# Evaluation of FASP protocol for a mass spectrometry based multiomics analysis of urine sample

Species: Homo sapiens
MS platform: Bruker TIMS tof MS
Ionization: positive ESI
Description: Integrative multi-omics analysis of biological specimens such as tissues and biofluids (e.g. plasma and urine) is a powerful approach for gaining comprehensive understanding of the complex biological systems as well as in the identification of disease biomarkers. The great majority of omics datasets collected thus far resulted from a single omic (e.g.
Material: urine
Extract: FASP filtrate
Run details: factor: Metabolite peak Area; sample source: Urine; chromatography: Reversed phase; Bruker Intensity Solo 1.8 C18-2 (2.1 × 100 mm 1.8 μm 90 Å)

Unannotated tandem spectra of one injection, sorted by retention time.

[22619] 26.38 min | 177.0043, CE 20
strong (>30%): 97.0062
medium (5-30%): 46.8388 77.2695 95.6872 142.5235

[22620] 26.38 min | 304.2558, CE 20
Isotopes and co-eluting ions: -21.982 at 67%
strong (>30%): 89.9634 209.0574 224.9740 82.0241 132.9985 136.9904 147.8945 171.8732 255.8280

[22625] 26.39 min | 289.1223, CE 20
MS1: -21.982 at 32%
strong (>30%): 72.9344 289.1249 191.1204
medium (5-30%): 72.1007 74.9768 92.8852 201.1680 201.8909 218.7737 221.9514

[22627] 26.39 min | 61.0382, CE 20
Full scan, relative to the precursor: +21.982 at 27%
strong (>30%): 51.2043

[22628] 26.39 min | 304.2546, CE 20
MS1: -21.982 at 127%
strong (>30%): 251.1834 67.0526 155.0823
medium (5-30%): 45.0639 220.2314 244.9651 270.1590 286.9002

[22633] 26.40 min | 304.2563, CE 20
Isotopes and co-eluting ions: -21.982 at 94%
strong (>30%): 178.9171 209.0577 261.9254 243.9182
medium (5-30%): 51.9266 129.9135 252.8752

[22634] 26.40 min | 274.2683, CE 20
strong (>30%): 274.2700 161.0226
medium (5-30%): 113.0740 161.1298 204.0899 271.7760

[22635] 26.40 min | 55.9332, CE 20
strong (>30%): 55.9334 40.0720 45.3280 52.6905

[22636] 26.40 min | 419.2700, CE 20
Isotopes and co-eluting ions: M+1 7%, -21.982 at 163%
strong (>30%): 324.8510 419.2714 311.9076
medium (5-30%): 107.9849 121.0034 121.0172 141.9836 171.2144 203.7622 247.3076 370.3377

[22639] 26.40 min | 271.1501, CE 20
strong (>30%): 45.0326 41.0410 67.0530 55.9330 107.9294 133.9058
medium (5-30%): 254.2488 191.0258 100.0625 159.0655 168.9147 177.8378 262.7880

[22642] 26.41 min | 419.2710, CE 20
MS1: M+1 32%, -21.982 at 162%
strong (>30%): 176.9854 361.2265 344.0420 390.8833
medium (5-30%): 127.1622 222.1763 246.0881 246.9864 281.2841

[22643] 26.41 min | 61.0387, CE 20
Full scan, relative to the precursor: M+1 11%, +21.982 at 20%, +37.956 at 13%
strong (>30%): 57.4291 57.6413

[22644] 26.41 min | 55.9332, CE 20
strong (>30%): 55.9334

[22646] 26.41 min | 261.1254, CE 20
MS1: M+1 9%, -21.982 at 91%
strong (>30%): 156.1353 173.9689 220.9694 141.9550 126.9655
medium (5-30%): 172.8802 223.8474

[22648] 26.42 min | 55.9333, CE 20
strong (>30%): 55.9334 55.9568

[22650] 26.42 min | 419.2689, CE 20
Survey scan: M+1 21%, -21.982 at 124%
strong (>30%): 419.2716 254.9408
medium (5-30%): 283.9680 298.8199 104.9523 179.1355 191.1268 259.9624 267.8107 325.1038 381.2329 383.3441 414.8659

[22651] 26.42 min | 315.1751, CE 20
strong (>30%): 55.0165
medium (5-30%): 83.8736 111.9121 135.1259 170.2164 201.7704 224.9776

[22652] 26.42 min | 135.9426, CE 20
strong (>30%): 72.9369
medium (5-30%): 40.1158 57.8096 59.4572 66.6942 80.0434 88.9901 94.3833 94.7348

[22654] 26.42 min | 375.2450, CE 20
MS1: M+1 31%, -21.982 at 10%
strong (>30%): 375.2476
medium (5-30%): 110.0578 357.3481 341.2653 164.9166 220.9833 339.8715
weak (<5%): 82.8947 83.0923 89.0375 89.8788 303.0575

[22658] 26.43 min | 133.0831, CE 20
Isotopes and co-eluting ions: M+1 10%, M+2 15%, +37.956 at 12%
strong (>30%): 92.3407 45.4572 53.8768 78.7326 79.2523 87.8389 106.3838 119.2532 125.8787

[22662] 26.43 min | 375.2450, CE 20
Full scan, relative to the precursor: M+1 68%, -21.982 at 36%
strong (>30%): 375.2449
medium (5-30%): 340.9502 145.0967 248.8940
weak (<5%): 209.0324 276.2666 283.9740 304.9594 309.2119

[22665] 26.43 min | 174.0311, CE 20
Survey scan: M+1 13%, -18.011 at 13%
strong (>30%): 66.1204 69.1396 98.3234 120.4094 155.9882

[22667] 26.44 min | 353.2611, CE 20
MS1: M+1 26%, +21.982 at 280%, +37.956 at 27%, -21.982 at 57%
strong (>30%): 45.0324 61.0387 121.0675 298.8877
medium (5-30%): 297.2518 219.0708 268.8822 247.9407 56.9845 188.8218 230.1486 239.1940 256.2254 292.8784 301.3689 321.1709 325.1378

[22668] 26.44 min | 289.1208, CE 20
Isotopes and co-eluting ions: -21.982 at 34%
strong (>30%): 132.9023 207.8730 226.9362 289.1198
medium (5-30%): 40.9685 56.9086 155.0474 192.2235 240.7791 259.0433 262.9052

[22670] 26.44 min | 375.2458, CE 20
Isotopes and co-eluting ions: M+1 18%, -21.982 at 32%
strong (>30%): 375.2452
medium (5-30%): 284.2639 343.1650 329.9160
weak (<5%): 48.0426 98.8821 133.8336 136.0465 138.8954 176.8833 179.8641 195.0404 235.1228 286.0117 312.0318 323.2587 325.6992 345.2263 362.1325

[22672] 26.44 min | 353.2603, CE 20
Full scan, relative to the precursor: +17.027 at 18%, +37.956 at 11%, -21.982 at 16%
strong (>30%): 108.0193 43.0528 311.0276 159.0336 212.9014
medium (5-30%): 126.9390 241.9389 254.1264 304.3448

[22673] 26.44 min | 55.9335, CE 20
strong (>30%): 55.9329

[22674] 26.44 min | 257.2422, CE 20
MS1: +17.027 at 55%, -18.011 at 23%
strong (>30%): 204.9512 69.0702 240.2276
medium (5-30%): 46.9604 51.9889 247.2878

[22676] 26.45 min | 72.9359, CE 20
strong (>30%): 55.9331
medium (5-30%): 43.0691 46.6239 50.4904 52.0161 60.1208

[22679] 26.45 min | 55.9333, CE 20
strong (>30%): 40.0084 42.5283 45.2244 50.7017 53.5128

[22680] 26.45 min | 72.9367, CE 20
strong (>30%): 72.9372
medium (5-30%): 49.5179 58.6552

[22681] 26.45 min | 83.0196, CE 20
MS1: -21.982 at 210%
strong (>30%): 40.9692 57.0414 57.2601 66.7378

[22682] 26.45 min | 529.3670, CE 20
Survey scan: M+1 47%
strong (>30%): 239.0558 444.8581 414.9303
medium (5-30%): 50.9078 238.8829 307.8647 334.8392 384.9613 405.1910 428.3977 442.1135 466.9139 480.2599 522.0223

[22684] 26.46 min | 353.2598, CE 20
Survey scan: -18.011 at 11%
strong (>30%): 43.0528 51.0221 158.8816 40.9606 143.8796 220.8705
medium (5-30%): 227.1517 281.0996 343.9192

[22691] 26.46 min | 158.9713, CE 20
strong (>30%): 55.9336 56.9422 70.9563
medium (5-30%): 85.1160 151.1888

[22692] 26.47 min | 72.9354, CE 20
strong (>30%): 72.9354 55.9354
medium (5-30%): 43.7505 52.8583

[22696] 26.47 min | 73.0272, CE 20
strong (>30%): 55.9329
medium (5-30%): 51.8451 51.9991 53.8260 59.7375 70.6533

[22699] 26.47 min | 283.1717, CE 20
strong (>30%): 45.0324 57.0716 70.0729
medium (5-30%): 59.0505 41.0378 55.0170 89.0581 224.1247 133.0453 45.7316 49.8980 65.0486 88.1972 89.2779 99.9855 102.1582 102.3680 106.3481 148.1737 149.6467 163.6132 166.7848 191.9403 244.5471

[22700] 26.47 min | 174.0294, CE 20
strong (>30%): 72.9853 42.7109 53.8445 81.3536 86.5401 97.7196 114.0790 130.9942 139.2365 145.7255

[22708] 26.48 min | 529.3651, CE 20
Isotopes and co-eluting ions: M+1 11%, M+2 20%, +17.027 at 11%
strong (>30%): 43.0536 355.7985 123.0663 337.1753 432.9312 485.3452
medium (5-30%): 62.0939 108.8753 154.9026 241.2549 288.8576 293.8799 299.8048 306.8286 314.1816 328.3368 354.8950 356.3829 359.3860 377.7302 456.2032 517.1249

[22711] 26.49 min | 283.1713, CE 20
strong (>30%): 45.0326 109.0986
medium (5-30%): 139.1104 89.0584 44.3262 49.7504 56.0993 65.7528 106.2201 108.0993 108.4165 113.0205 114.8778 161.6290 210.5804 225.2606 232.7933 270.7095 280.9652 281.1365

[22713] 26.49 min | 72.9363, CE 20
strong (>30%): 55.9360 72.9358
medium (5-30%): 50.3375 69.3488

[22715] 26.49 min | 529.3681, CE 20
strong (>30%): 119.0820 324.8435 397.2920 315.1797
medium (5-30%): 46.9012 73.0648 81.8904 165.2134 214.2685 226.1626 286.2271 296.0664 339.9579 340.9410 386.7582 391.7538 462.6783 523.7403

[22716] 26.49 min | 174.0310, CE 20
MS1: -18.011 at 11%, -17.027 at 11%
strong (>30%): 44.9910
medium (5-30%): 54.4366 55.0529 61.3038 72.4320 100.5363 108.4689 113.5023 130.5879 146.4530 168.5921

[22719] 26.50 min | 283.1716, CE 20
strong (>30%): 45.0332 73.0274 57.0681 71.0857 55.0532 44.0121 57.0748 149.1280 43.0526 165.9803 127.1092 78.9492
medium (5-30%): 57.0318 162.9527 51.9391 256.2607 42.7150 42.7911 50.4781 61.3825 66.3224 67.1287 69.0808 73.3068 90.7751 93.6061 98.6744 102.5796

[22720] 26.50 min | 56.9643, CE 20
strong (>30%): 56.9644 42.4381 50.6916

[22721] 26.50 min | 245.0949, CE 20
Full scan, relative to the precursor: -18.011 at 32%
strong (>30%): 41.0368 61.0396
medium (5-30%): 116.9082 142.1747 169.1150 195.2512 213.9373 234.1213

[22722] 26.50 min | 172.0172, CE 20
strong (>30%): 55.9322 64.2185 76.7757 98.4450 108.7703 119.6964 141.4148 142.5760 145.4581 147.3904 169.2499

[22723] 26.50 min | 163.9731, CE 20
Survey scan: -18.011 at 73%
strong (>30%): 80.0367
medium (5-30%): 49.9546 68.9489 160.0184

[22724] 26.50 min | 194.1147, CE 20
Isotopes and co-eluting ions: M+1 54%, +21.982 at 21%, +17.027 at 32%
strong (>30%): 177.0510
medium (5-30%): 87.0672 107.0299 171.1301 173.0580

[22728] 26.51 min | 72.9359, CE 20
strong (>30%): 55.9341
medium (5-30%): 43.4620 49.6330 59.6877 63.1686
